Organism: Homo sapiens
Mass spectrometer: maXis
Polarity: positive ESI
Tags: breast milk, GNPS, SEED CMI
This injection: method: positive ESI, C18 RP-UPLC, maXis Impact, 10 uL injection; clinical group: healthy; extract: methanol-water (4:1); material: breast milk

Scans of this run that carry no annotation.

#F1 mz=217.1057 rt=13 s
108.962 15
116.989 11
126.973 23
135.000 8
138.974 10
144.980 11
145.990 5
153.009 24
154.963 17
155.010 5
162.993 100
163.996 13
172.979 10
181.004 20
182.959 7
190.989 51
191.988 9
200.977 6

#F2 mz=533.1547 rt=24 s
182.034 19
191.039 37
200.044 26
209.049 4
242.056 4
251.061 4
261.030 7
263.061 23
272.065 48
279.038 10
281.069 26
321.051 12
344.087 13
353.091 50
362.097 100
363.063 5
363.101 11
364.092 4

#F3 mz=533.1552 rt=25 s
170.033 5
182.034 27
191.039 45
200.044 34
242.054 5
261.030 12
263.060 26
272.065 47
273.068 4
279.038 10
281.071 21
321.050 13
332.088 6
344.087 14
353.092 55
362.097 100
363.099 8
381.069 5

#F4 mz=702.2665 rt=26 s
127.040 4
145.050 15
163.060 48
164.064 5
191.038 2
263.060 3
272.067 9
281.071 7
321.048 3
325.114 20
326.115 2
343.125 5
344.090 3
353.092 17
362.096 100
363.100 6
365.104 20

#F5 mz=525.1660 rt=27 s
165.054 26
174.042 52
175.042 25
183.051 39
192.057 37
245.051 56
255.069 44
263.063 48
264.074 57
273.080 39
305.070 100
306.073 37
336.099 38
345.102 30
347.078 29
354.109 61
365.095 42
383.098 33

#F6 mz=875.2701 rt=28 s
353.090 4
362.096 100
363.097 9
364.092 3
533.154 11
533.655 6
534.160 2

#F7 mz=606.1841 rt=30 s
127.039 4
183.039 4
191.038 16
200.044 11
263.058 11
264.066 32
265.076 7
272.063 9
273.078 5
281.068 7
344.089 5
353.090 17
362.096 100
363.099 6
364.100 9
365.106 7
435.123 19
436.127 4

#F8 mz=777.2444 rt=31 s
264.071 10
272.072 4
273.074 3
274.089 5
276.999 2
353.093 14
362.096 100
363.096 7
365.104 3
397.046 6
415.053 2
433.020 8
435.017 3
435.127 53
436.129 11
437.119 2
508.671 2

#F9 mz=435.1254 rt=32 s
122.012 11
161.028 24
182.034 54
189.010 16
191.039 100
200.043 53
201.007 12
219.022 13
255.036 11
261.027 36
264.068 38
272.066 40
276.995 11
279.037 37
321.045 12
353.094 23
362.100 30
363.057 13

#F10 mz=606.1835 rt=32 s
191.040 19
200.044 11
218.094 7
242.055 4
255.059 9
261.027 5
263.062 18
264.069 43
272.064 20
273.074 12
281.067 14
321.048 8
344.072 4
353.090 26
362.098 100
363.097 8
365.111 10
435.130 10

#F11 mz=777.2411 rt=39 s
200.044 7
264.068 19
274.088 12
277.001 33
281.076 7
321.048 9
353.092 12
362.098 100
364.100 9
380.980 7
397.042 24
399.054 9
433.015 23
434.013 8
435.014 14
435.122 49
436.121 8
483.096 12

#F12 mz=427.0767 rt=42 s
136.993 7
158.996 15
170.999 19
177.005 7
179.020 9
185.012 10
189.005 19
191.038 7
194.997 8
195.013 9
201.005 11
203.023 10
213.127 9
219.017 16
261.029 54
262.031 8
279.038 100
321.043 24

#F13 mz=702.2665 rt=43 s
127.040 3
129.100 2
145.048 12
163.059 37
191.038 3
240.137 6
269.013 3
272.065 9
281.075 10
325.111 12
343.125 5
344.088 4
353.092 14
357.213 11
358.216 3
362.096 100
363.101 3
365.104 12

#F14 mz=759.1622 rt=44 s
261.027 36
279.040 58
321.047 55
322.057 7
353.089 12
381.069 8
393.073 7
417.048 39
419.046 21
431.462 7
435.059 48
435.113 8
437.047 7
483.103 100
484.109 22
504.084 8
603.147 28
604.140 11

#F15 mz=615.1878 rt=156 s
236.147 2
266.956 2
267.180 3
279.089 4
301.072 15
317.153 2
337.105 100
338.111 25
339.107 3
442.201 2
495.907 2
526.324 2
589.786 2
608.286 2

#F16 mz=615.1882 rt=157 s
113.070 2
198.087 3
213.113 4
257.193 2
275.119 2
301.075 18
302.077 9
313.098 2
337.104 100
338.109 14
339.103 4
355.163 2
463.009 3
478.236 2
482.482 2
518.307 4
552.953 3
599.298 2

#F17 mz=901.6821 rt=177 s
116.071 31
129.104 20
136.079 12
198.123 19
208.113 16
226.119 100
227.103 18
240.134 14
324.159 13
332.163 16
341.180 65
349.183 16
460.220 17
695.392 13
817.132 16
872.926 13
873.166 16
901.681 13

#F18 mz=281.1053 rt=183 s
92.049 5
117.058 15
124.088 3
143.071 9
149.014 4
154.020 4
178.024 4
180.021 100
181.025 9
182.018 28
185.024 4
204.046 10
213.051 4
213.110 5
219.056 4
222.031 15
225.084 4
246.901 5

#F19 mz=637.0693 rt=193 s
102.056 60
129.103 52
140.070 51
158.083 43
173.128 92
189.086 72
199.072 53
203.105 73
213.087 59
215.139 39
217.082 100
231.099 83
240.134 51
243.136 40
258.145 43
312.156 40
326.170 48
413.201 40

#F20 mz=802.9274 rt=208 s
183.148 9
198.123 17
226.118 58
227.123 9
230.116 6
231.096 6
248.123 14
327.165 15
328.151 9
345.177 100
346.179 18
377.219 8
436.257 6
470.240 8
581.281 8
598.299 5
709.340 11
726.366 5

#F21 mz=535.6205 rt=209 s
115.088 21
129.065 10
183.147 22
208.110 20
211.144 10
226.118 100
230.114 12
240.098 8
305.161 11
322.177 25
339.206 16
345.179 26
377.213 9
388.173 9
436.251 22
453.212 9
470.241 15
487.266 10

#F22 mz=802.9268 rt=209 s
183.150 9
198.123 17
226.119 58
227.121 11
230.111 9
231.101 9
248.125 7
327.165 20
328.149 13
339.200 9
345.176 100
346.179 19
377.218 12
388.163 8
436.250 8
581.276 7
598.301 7
726.368 5

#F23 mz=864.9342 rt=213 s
116.072 20
129.067 25
170.114 18
181.095 16
183.148 60
211.144 65
215.139 100
216.142 24
243.133 24
298.177 70
309.157 18
327.166 24
775.905 18
776.130 15
804.159 17
804.399 27
804.651 24
804.905 19

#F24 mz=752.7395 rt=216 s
136.075 49
169.132 37
183.150 38
197.126 36
198.126 18
211.143 100
226.119 71
226.155 19
227.101 37
283.129 41
310.211 19
338.131 17
452.212 20
600.268 22
722.418 16
740.438 22
741.426 24
752.740 42

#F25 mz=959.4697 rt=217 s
143.118 5
171.116 2
183.150 23
184.153 4
189.123 8
211.144 28
212.145 3
286.176 100
287.177 16
288.180 2
385.248 7
830.879 2
858.408 5
858.649 2
858.905 7

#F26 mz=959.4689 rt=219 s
171.114 4
183.148 25
184.152 3
189.125 11
211.145 17
212.148 5
284.163 3
286.176 100
287.175 15
288.180 2
385.245 7
787.854 3
858.404 3
858.895 3
859.168 5
863.432 3
888.158 2
898.508 3

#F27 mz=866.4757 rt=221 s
183.149 29
197.127 21
233.129 28
252.110 18
261.126 32
280.165 16
298.178 22
360.192 23
415.260 25
426.233 16
461.234 20
478.261 18
589.301 23
659.356 25
729.396 17
764.413 18
862.477 17
866.474 100

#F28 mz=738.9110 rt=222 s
169.100 31
183.155 24
197.131 26
211.142 29
226.119 100
227.101 44
244.163 31
268.164 60
339.238 21
340.185 44
367.232 42
381.241 21
471.219 25
480.318 31
481.316 23
692.032 30
692.366 26
738.906 30

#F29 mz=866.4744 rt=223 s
86.098 26
129.101 18
157.132 62
183.148 78
185.125 21
211.141 39
212.145 20
228.172 100
244.093 19
261.126 23
360.190 19
415.253 29
448.230 21
461.239 19
571.284 19
659.346 25
862.475 23
866.466 83

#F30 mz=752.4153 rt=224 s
129.103 30
169.099 63
169.135 23
170.101 18
183.078 23
198.123 34
200.103 36
226.119 100
226.153 24
227.104 48
268.166 94
269.167 23
339.242 21
340.185 45
367.234 79
480.317 59
706.357 18
711.035 19

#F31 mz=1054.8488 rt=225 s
183.149 14
211.145 33
228.170 100
229.175 13
244.092 6
813.034 5
896.403 4
902.401 4
902.732 4
939.756 4
940.116 5
940.418 4
946.099 6
979.462 10
1011.467 4
1049.518 4
1051.116 6
1051.594 6

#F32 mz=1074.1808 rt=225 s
183.149 12
204.086 4
211.146 17
244.096 4
286.175 100
287.182 8
315.132 3
366.147 4
385.246 7
667.282 5
812.370 5
813.389 3
845.713 4
846.061 3
940.088 5
978.785 6
979.126 5
979.476 6

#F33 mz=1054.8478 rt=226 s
116.071 4
183.151 24
211.142 22
217.083 5
228.170 100
229.173 13
233.078 4
270.150 5
288.155 4
327.242 6
383.220 5
774.995 5
812.683 4
939.765 4
940.109 8
940.441 6
979.129 6
979.463 8

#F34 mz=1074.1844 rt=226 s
183.150 21
189.123 7
204.086 40
211.144 15
238.068 8
274.092 19
286.174 100
287.177 23
292.098 14
366.135 28
385.245 14
401.239 7
686.406 8
838.522 8
846.056 12
868.375 8
921.005 8
940.431 13

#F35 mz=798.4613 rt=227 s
169.134 15
198.127 10
212.137 13
226.118 26
227.101 25
295.189 8
310.215 9
323.174 38
341.188 8
436.258 10
438.232 100
439.241 15
511.283 9
535.323 20
536.321 17
557.944 9
628.888 11
723.432 9

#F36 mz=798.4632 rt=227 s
211.139 13
212.141 30
226.119 61
227.103 25
295.182 12
323.171 60
324.173 14
325.188 22
327.165 13
341.184 23
422.229 22
436.254 33
438.232 100
439.233 11
440.251 13
511.290 13
535.322 42
625.394 14

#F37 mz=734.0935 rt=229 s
183.148 35
185.166 57
198.126 26
200.101 54
201.086 34
213.159 43
226.119 50
310.209 23
325.188 36
354.178 100
414.238 35
425.253 21
453.249 39
524.314 20
552.310 45
564.307 28
565.313 23
663.393 19

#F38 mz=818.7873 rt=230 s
136.076 18
169.133 24
171.149 89
197.128 27
199.143 100
200.148 19
226.119 70
227.111 13
286.176 21
310.209 21
312.233 31
422.235 21
565.292 13
649.658 18
714.705 21
740.429 14
752.731 14
753.059 17

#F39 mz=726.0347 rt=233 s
175.071 8
183.150 52
184.152 9
200.142 8
203.065 11
211.144 35
226.121 8
228.172 100
229.173 12
242.092 17
286.104 7
301.115 7
329.105 7
413.453 6
472.167 7
644.302 7
668.264 12
710.829 9

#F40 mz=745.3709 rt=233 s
175.072 13
183.148 49
185.051 10
189.122 9
211.145 35
212.143 17
260.083 11
286.179 100
287.177 10
301.115 11
467.032 8
523.857 8
565.666 9
569.951 9
588.468 10
603.031 8
623.771 8
707.092 8

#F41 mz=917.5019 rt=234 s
115.086 19
198.125 25
226.118 63
227.124 14
323.170 22
345.177 100
346.175 21
351.204 21
378.211 17
379.193 19
436.269 14
438.235 19
451.272 23
478.267 22
608.375 13
786.489 23
911.486 15
917.495 27

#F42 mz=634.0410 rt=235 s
116.072 51
136.074 15
183.154 21
197.128 15
198.124 15
200.140 15
226.119 100
227.121 24
233.128 58
243.147 23
261.125 34
279.135 19
325.187 18
337.146 15
354.178 56
355.178 15
453.254 32
552.310 18

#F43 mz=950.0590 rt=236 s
226.118 27
233.127 48
261.124 100
262.124 16
279.135 13
354.176 37
376.184 79
377.193 15
453.247 22
475.257 16
663.397 28
663.906 20
712.935 28
713.437 17
762.473 51
762.971 33
763.467 15
950.056 64

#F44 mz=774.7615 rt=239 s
115.087 12
183.146 24
226.116 75
227.103 19
309.155 24
323.168 47
324.176 16
342.179 11
377.219 13
438.238 100
439.246 25
440.243 11
470.243 15
511.285 36
537.296 12
580.289 11
624.376 25
709.331 11

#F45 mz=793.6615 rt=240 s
110.071 43
132.077 42
136.078 35
183.148 33
199.179 36
205.122 50
209.055 27
211.143 51
215.137 27
226.082 76
227.177 27
243.109 88
252.110 26
298.179 29
355.131 29
372.150 100
373.152 26
448.233 28

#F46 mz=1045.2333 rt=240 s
169.133 33
197.129 30
226.083 26
243.109 81
280.166 32
298.176 32
372.152 100
426.233 38
485.235 62
572.327 38
598.316 34
701.380 26
701.877 27
729.405 32
782.908 35
784.944 37
785.445 40
862.475 46

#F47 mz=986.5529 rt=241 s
143.118 24
226.117 21
244.164 57
340.185 25
351.202 62
378.217 23
379.196 76
396.225 29
450.273 22
477.277 24
478.268 100
479.269 21
495.289 38
591.349 33
608.371 37
977.048 35
977.545 43
986.552 99

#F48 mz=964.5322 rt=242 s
169.133 73
197.128 72
205.120 43
211.144 58
215.138 43
243.137 90
280.168 74
282.181 42
298.176 55
356.220 70
426.235 53
469.302 45
572.328 58
572.830 41
729.404 100
785.951 40
862.485 70
863.483 49

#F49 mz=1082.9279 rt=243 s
197.128 63
205.118 59
280.164 69
298.176 66
356.193 53
426.236 100
485.233 86
572.324 65
572.821 50
598.322 57
701.382 52
711.401 52
729.402 53
784.947 64
785.444 93
839.451 63
862.478 88
863.478 67

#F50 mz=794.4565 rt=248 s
115.089 27
157.136 16
198.122 20
226.120 62
226.153 26
243.147 13
323.171 19
354.178 43
383.204 23
400.232 18
453.250 13
648.439 17
660.347 100
661.350 41
662.357 13
744.418 12
759.414 30
760.414 11

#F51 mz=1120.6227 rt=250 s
199.181 96
227.175 74
280.168 60
298.177 55
341.219 70
372.150 67
415.260 50
426.236 79
572.331 54
598.313 59
691.354 52
711.407 64
784.943 81
785.447 62
862.479 100
895.991 58
933.515 64
1120.620 57

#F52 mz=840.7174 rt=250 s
110.072 44
136.077 44
169.135 34
183.149 59
199.180 100
205.118 74
227.175 34
230.113 50
243.107 49
280.166 67
282.181 35
379.171 36
448.231 63
519.272 39
572.328 39
577.313 32
598.320 40
729.402 36

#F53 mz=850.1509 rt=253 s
183.150 12
212.138 10
226.119 47
227.113 7
323.172 46
341.183 10
355.232 9
408.263 9
436.255 11
438.233 100
439.238 19
511.289 15
512.289 9
598.310 12
624.375 21
696.411 10
697.370 13
722.423 7

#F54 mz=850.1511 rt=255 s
101.074 16
183.148 22
198.124 18
199.180 17
212.139 17
226.119 63
323.170 43
324.168 17
327.165 13
341.183 17
342.183 16
436.260 27
438.236 100
439.237 21
511.282 14
598.290 15
624.376 20
696.404 19

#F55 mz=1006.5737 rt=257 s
169.137 5
198.125 5
226.119 5
233.133 5
244.129 100
245.135 14
298.172 5
323.173 8
354.174 17
439.264 4
453.250 6
467.257 5
468.245 4
504.245 36
505.246 10
552.313 5
553.321 4
839.165 4

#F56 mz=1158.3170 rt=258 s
169.134 27
183.149 29
199.179 57
227.176 77
356.191 30
415.253 32
426.232 54
454.303 31
598.323 27
711.404 38
784.955 35
785.438 38
862.477 47
863.479 34
952.537 26
1143.656 100
1144.664 67
1158.320 62

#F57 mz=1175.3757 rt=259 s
126.058 7
138.057 26
144.066 5
168.066 31
169.135 5
186.075 20
197.129 6
204.087 49
325.192 8
366.139 100
367.140 13
396.223 5
407.165 7
424.255 6
569.212 4
608.368 6
731.269 4
862.477 5

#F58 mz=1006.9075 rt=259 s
138.055 8
183.149 9
186.078 7
211.149 7
226.121 7
233.130 8
244.130 100
245.132 10
252.108 7
274.091 13
354.173 15
366.142 12
407.195 8
504.245 39
505.258 9
507.282 7
890.015 11
955.538 7

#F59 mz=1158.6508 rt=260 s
138.056 22
169.133 36
197.126 27
199.181 55
227.177 100
415.254 42
572.324 22
581.302 22
598.318 26
711.405 28
784.940 33
862.491 33
863.482 31
871.508 41
1143.652 48
1144.655 32
1145.658 29
1158.664 51

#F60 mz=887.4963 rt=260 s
183.150 24
185.129 37
198.124 20
205.123 18
211.145 29
226.119 100
228.138 18
252.104 16
280.162 69
298.209 48
341.182 19
356.192 17
411.295 16
413.736 16
426.243 16
436.251 18
448.228 16
519.269 16
